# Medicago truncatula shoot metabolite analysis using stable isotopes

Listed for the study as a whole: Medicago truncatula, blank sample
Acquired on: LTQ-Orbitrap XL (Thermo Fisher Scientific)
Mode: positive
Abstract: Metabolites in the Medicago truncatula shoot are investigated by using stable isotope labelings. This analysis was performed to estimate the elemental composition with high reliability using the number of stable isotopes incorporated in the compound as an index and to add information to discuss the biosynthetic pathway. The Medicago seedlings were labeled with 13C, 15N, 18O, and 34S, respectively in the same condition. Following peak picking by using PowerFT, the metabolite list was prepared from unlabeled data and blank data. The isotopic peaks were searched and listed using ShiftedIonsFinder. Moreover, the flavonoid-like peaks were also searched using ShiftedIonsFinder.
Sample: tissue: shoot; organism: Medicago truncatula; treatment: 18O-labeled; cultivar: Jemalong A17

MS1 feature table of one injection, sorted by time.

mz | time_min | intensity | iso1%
339.129 | 15.73 | 1.4e5 | -
303.108 | 15.73 | 1.1e5 | 15
243.183 | 15.77 | 1.8e5 | 29
135.102 | 15.80 | 4.5e5 | -
232.132 | 15.80 | 3.3e5 | 11
230.127 | 15.80 | 1.1e5 | -
462.157 | 15.83 | 1.7e5 | 20
460.152 | 15.83 | 1.1e5 | 27
297.155 | 15.85 | 6.7e5 | 12
168.054 | 15.85 | 5.0e5 | 15
392.108 | 15.85 | 3.4e5 | -
335.110 | 15.85 | 2.8e5 | 12
392.113 | 15.85 | 1.9e5 | -
392.087 | 15.85 | 1.6e5 | -
381.107 | 15.85 | 1.5e5 | -
283.079 | 15.85 | 1.2e5 | -
278.124 | 15.85 | 1.1e5 | -
170.539 | 15.85 | 1.1e5 | -
316.128 | 15.85 | 1.0e5 | -
414.083 | 15.88 | 3.6e5 | 15
261.145 | 15.88 | 1.4e5 | -
247.129 | 15.88 | 1.3e5 | -
140.071 | 15.93 | 1.5e5 | -
112.076 | 15.93 | 1.4e5 | -
256.851 | 15.93 | 1.1e5 | 44
332.134 | 15.96 | 5.9e5 | 15
334.139 | 15.96 | 5.3e5 | 15
203.139 | 15.96 | 4.0e5 | 10
180.063 | 15.96 | 2.6e5 | -
139.544 | 15.96 | 1.0e5 | -
342.716 | 16.00 | 1.4e5 | -
223.143 | 16.10 | 1.5e5 | -
185.117 | 16.10 | 1.4e5 | -
444.169 | 16.14 | 4.7e5 | 22
228.050 | 16.14 | 1.9e5 | 11
462.157 | 16.14 | 1.5e5 | 24
460.152 | 16.14 | 1.1e5 | 23
356.155 | 16.21 | 4.9e5 | -
305.077 | 16.21 | 4.5e5 | 15
340.114 | 16.21 | 3.6e5 | 16
321.118 | 16.21 | 3.4e5 | 14
323.088 | 16.21 | 3.2e5 | 16
303.108 | 16.21 | 2.9e5 | 16
361.111 | 16.21 | 2.9e5 | 15
345.070 | 16.21 | 1.9e5 | 15
216.123 | 16.21 | 1.5e5 | -
339.129 | 16.21 | 1.2e5 | -
357.153 | 16.24 | 4.9e5 | 12
355.149 | 16.24 | 2.7e5 | -
379.135 | 16.24 | 1.4e5 | 14
231.050 | 16.24 | 1.1e5 | -
331.100 | 16.27 | 5.2e5 | 13
249.061 | 16.27 | 4.1e5 | 8
309.118 | 16.27 | 1.7e5 | -
215.063 | 16.27 | 1.2e5 | -
203.555 | 16.27 | 1.1e5 | -
102.034 | 16.30 | 3.7e5 | -
483.209 | 16.30 | 1.5e5 | -
353.144 | 16.38 | 2.6e5 | 15
229.155 | 16.38 | 1.6e5 | -
291.083 | 16.41 | 2.4e5 | 10
370.171 | 16.41 | 1.8e5 | 15
256.851 | 16.41 | 1.4e5 | -
375.126 | 16.41 | 1.3e5 | 17
281.099 | 16.41 | 1.3e5 | -
284.207 | 16.45 | 3.3e5 | 14
239.149 | 16.45 | 2.7e5 | 11
336.093 | 16.45 | 1.9e5 | 15
256.176 | 16.45 | 1.9e5 | -
261.131 | 16.45 | 1.7e5 | -
231.170 | 16.45 | 1.5e5 | -
319.066 | 16.45 | 1.3e5 | -
184.003 | 16.45 | 1.3e5 | -
158.003 | 16.48 | 2.6e5 | -
133.061 | 16.52 | 5.4e5 | -
195.088 | 16.52 | 4.7e5 | -
524.144 | 16.52 | 1.7e5 | 24
505.240 | 16.52 | 1.1e5 | -
253.118 | 16.52 | 1.1e5 | 15
325.150 | 16.55 | 6.1e5 | 15
163.097 | 16.55 | 6.0e5 | 8
202.565 | 16.55 | 5.0e5 | 18
191.057 | 16.55 | 3.6e5 | 14
117.091 | 16.55 | 2.2e5 | -
409.102 | 16.55 | 1.8e5 | -
407.141 | 16.58 | 2.6e5 | 19
344.123 | 16.58 | 1.9e5 | 34
666.319 | 16.58 | 1.6e5 | -
378.184 | 16.58 | 1.5e5 | -
369.114 | 16.58 | 1.4e5 | -
182.052 | 16.58 | 1.4e5 | -
386.203 | 16.61 | 2.9e5 | 14
385.160 | 16.61 | 2.1e5 | 16
146.118 | 16.61 | 1.4e5 | -
476.178 | 16.61 | 1.3e5 | 20
345.168 | 16.64 | 1.7e5 | 15
343.164 | 16.64 | 1.6e5 | 18
102.034 | 16.68 | 3.7e5 | -
359.122 | 16.75 | 6.3e5 | 18
361.127 | 16.75 | 5.3e5 | 15
445.890 | 16.75 | 2.7e5 | 63
357.118 | 16.75 | 2.7e5 | 18
446.558 | 16.75 | 2.4e5 | 48
381.104 | 16.75 | 1.5e5 | -
383.109 | 16.75 | 1.2e5 | -
234.097 | 16.78 | 2.9e5 | 10
281.160 | 16.78 | 1.2e5 | -
303.142 | 16.78 | 1.1e5 | -
343.210 | 16.78 | 1.1e5 | -
388.124 | 16.81 | 5.4e5 | 18
359.147 | 16.81 | 4.7e5 | 18
361.152 | 16.81 | 4.6e5 | 18
357.143 | 16.81 | 3.5e5 | 18
424.182 | 16.81 | 1.8e5 | -
341.137 | 16.81 | 1.7e5 | 17
419.119 | 16.81 | 1.6e5 | -
339.132 | 16.81 | 1.4e5 | 14
355.139 | 16.81 | 1.2e5 | 16
228.051 | 16.84 | 6.6e5 | 10
195.088 | 16.84 | 4.4e5 | -
394.135 | 16.88 | 2.5e5 | 15
399.090 | 16.88 | 1.4e5 | -
309.173 | 16.93 | 6.0e5 | 15
133.061 | 16.93 | 5.0e5 | -
338.218 | 16.93 | 4.1e5 | 14
315.142 | 16.93 | 3.7e5 | 15
310.186 | 16.93 | 2.7e5 | -
393.071 | 16.93 | 2.6e5 | 15
347.074 | 16.93 | 2.4e5 | 16
113.096 | 16.93 | 1.9e5 | -
623.253 | 16.93 | 1.6e5 | -
195.552 | 16.93 | 1.6e5 | 20
218.139 | 16.93 | 1.3e5 | -
397.171 | 16.93 | 1.2e5 | -
307.169 | 16.93 | 1.2e5 | -
414.198 | 16.93 | 1.1e5 | -
354.176 | 16.96 | 6.4e5 | 15
127.039 | 16.96 | 5.2e5 | -
482.148 | 16.96 | 4.6e5 | 40
273.097 | 16.96 | 4.0e5 | 12
183.042 | 16.96 | 4.0e5 | 13
617.230 | 16.96 | 3.7e5 | 26
655.177 | 16.96 | 3.6e5 | 28
329.094 | 16.96 | 2.5e5 | 21
539.162 | 16.96 | 2.3e5 | -
483.150 | 16.96 | 2.3e5 | -
347.065 | 16.96 | 2.3e5 | 8
557.172 | 16.96 | 2.2e5 | 18
661.194 | 16.96 | 1.8e5 | 27
249.061 | 16.96 | 1.6e5 | 15
353.083 | 16.96 | 1.3e5 | 11
327.142 | 16.96 | 1.3e5 | -
479.104 | 16.96 | 1.2e5 | -
379.082 | 16.96 | 1.1e5 | -
384.151 | 16.96 | 1.0e5 | -
497.114 | 16.96 | 1.0e5 | -
493.156 | 17.00 | 1.5e5 | -
247.093 | 17.03 | 3.8e5 | 10
268.082 | 17.03 | 2.6e5 | 15
295.175 | 17.03 | 1.6e5 | -
115.112 | 17.03 | 1.2e5 | -
317.157 | 17.03 | 1.1e5 | -
227.142 | 17.06 | 1.0e5 | -
515.201 | 17.09 | 2.6e5 | 23
361.111 | 17.12 | 3.4e5 | 10
318.155 | 17.12 | 1.4e5 | -
303.108 | 17.12 | 1.3e5 | -
428.174 | 17.20 | 2.3e5 | 19
184.003 | 17.20 | 1.3e5 | -
490.177 | 17.23 | 1.5e5 | -
386.203 | 17.25 | 6.6e5 | 17
133.061 | 17.25 | 5.3e5 | -
391.158 | 17.25 | 1.9e5 | -
173.030 | 17.25 | 1.3e5 | -
369.117 | 17.25 | 1.2e5 | 20
304.128 | 17.25 | 1.1e5 | -
204.065 | 17.25 | 1.1e5 | -
709.298 | 17.28 | 1.4e5 | 33
295.166 | 17.28 | 1.3e5 | -
707.294 | 17.28 | 1.1e5 | -
231.171 | 17.30 | 5.6e5 | -
549.221 | 17.30 | 2.4e5 | -
543.219 | 17.30 | 2.1e5 | 31
188.075 | 17.30 | 2.1e5 | -
146.060 | 17.33 | 7.0e5 | 11
167.013 | 17.33 | 4.6e5 | -
159.092 | 17.33 | 3.3e5 | 11
289.050 | 17.33 | 3.0e5 | 16
144.081 | 17.33 | 3.0e5 | -
132.081 | 17.33 | 2.4e5 | -
447.135 | 17.33 | 2.1e5 | 21
651.225 | 17.33 | 1.8e5 | 41
439.172 | 17.33 | 1.6e5 | -
632.251 | 17.33 | 1.5e5 | -
595.375 | 17.33 | 1.5e5 | 44
118.065 | 17.33 | 1.5e5 | -
206.104 | 17.33 | 1.4e5 | -
224.071 | 17.33 | 1.4e5 | 27
237.087 | 17.33 | 1.3e5 | -
170.060 | 17.35 | 1.2e5 | -
